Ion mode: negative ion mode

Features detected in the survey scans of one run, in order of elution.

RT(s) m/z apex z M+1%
800 142.948 6.1e0 - -
801 178.975 6.8e0 - -
801 162.988 6.7e0 - -
801 174.830 6.0e1 - -
801 218.819 9.1e0 - -
801 713.180 8.6e0 - -
801 125.931 7.2e0 - -
802 140.869 1.7e1 - -
802 182.864 1.4e1 - -
802 405.270 3.4e1 - -
802 147.904 6.1e0 - -
803 136.876 5.6e1 - -
803 551.393 9.1e0 - -
804 311.165 1.9e1 - -
804 118.931 9.4e0 - -
805 199.805 1.8e1 - -
805 318.718 1.0e1 - -
805 265.140 8.1e0 - -
805 210.832 8.1e0 - -
805 129.939 7.1e0 - -
805 110.940 6.1e0 - -
806 159.875 7.6e0 - -
806 210.825 6.9e0 - -
806 197.808 4.2e1 - -
806 451.339 1.2e1 - -
807 176.833 1.6e1 - -
807 125.873 1.6e1 - -
807 146.906 8.1e0 - -
807 405.265 4.4e1 - -
807 137.006 1.8e1 - -
807 697.503 1.2e1 - -
808 112.979 1.0e1 - -
808 887.686 3.3e1 - -
809 127.871 2.1e1 - -
809 406.267 9.1e0 - -
809 249.148 7.1e0 - -
809 183.011 7.1e0 - -
810 160.843 3.0e1 - -
810 117.925 2.0e1 - -
810 321.209 1.3e1 - -
810 465.328 1.8e1 - -
811 162.837 2.6e1 - -
811 128.931 8.3e0 - -
811 102.912 1.1e1 - -
811 206.828 8.1e0 - -
811 135.895 7.1e0 - -
812 174.827 5.0e1 - -
812 195.818 2.2e1 - -
812 118.901 7.1e0 - -
812 406.278 1.3e1 - -
813 164.832 1.1e1 - -
813 197.806 3.2e1 - -
813 173.833 1.0e1 - -
814 102.940 1.2e1 - -
814 299.258 1.0e1 - -
814 889.686 9.1e0 - -
814 104.912 7.0e0 - -
814 164.839 1.5e1 - -
815 159.873 1.0e1 - -
815 140.869 1.2e1 - -
816 406.270 2.1e1 - -
816 195.813 3.2e1 - -
816 697.503 1.1e1 - -
816 127.872 1.0e1 - -
816 208.821 1.0e1 - -
816 118.931 7.1e0 - -
816 766.554 6.1e0 - -
817 136.873 4.6e1 - -
817 325.179 1.3e1 - -
817 353.198 1.3e1 - -
817 125.873 1.0e1 - -
818 482.330 6.1e0 - -
818 324.755 9.1e0 - -
819 160.840 2.1e1 - -
819 199.850 1.3e1 - -
819 171.834 9.1e0 - -
819 192.828 6.1e0 - -
819 162.836 2.7e1 - -
820 353.203 1.7e1 - -
820 182.863 1.7e1 - -
820 112.984 9.1e0 - -
820 902.681 1.4e1 - -
821 180.860 1.8e1 - -
821 173.833 1.0e1 - -
822 134.890 4.4e1 - -
822 135.898 9.1e0 - -
822 118.932 7.8e0 - -
822 137.009 2.5e1 - -
822 117.928 2.5e1 - -
822 199.807 2.0e1 - -
823 100.933 5.3e1 - -
823 293.175 1.9e1 - -
823 114.934 1.5e1 - -
823 293.181 1.7e1 - -
824 138.871 3.5e1 - -
824 486.293 2.2e1 - -
824 161.872 1.5e1 - -
824 184.864 9.1e0 - -
825 210.819 8.1e0 - -
827 915.659 1.6e1 - -
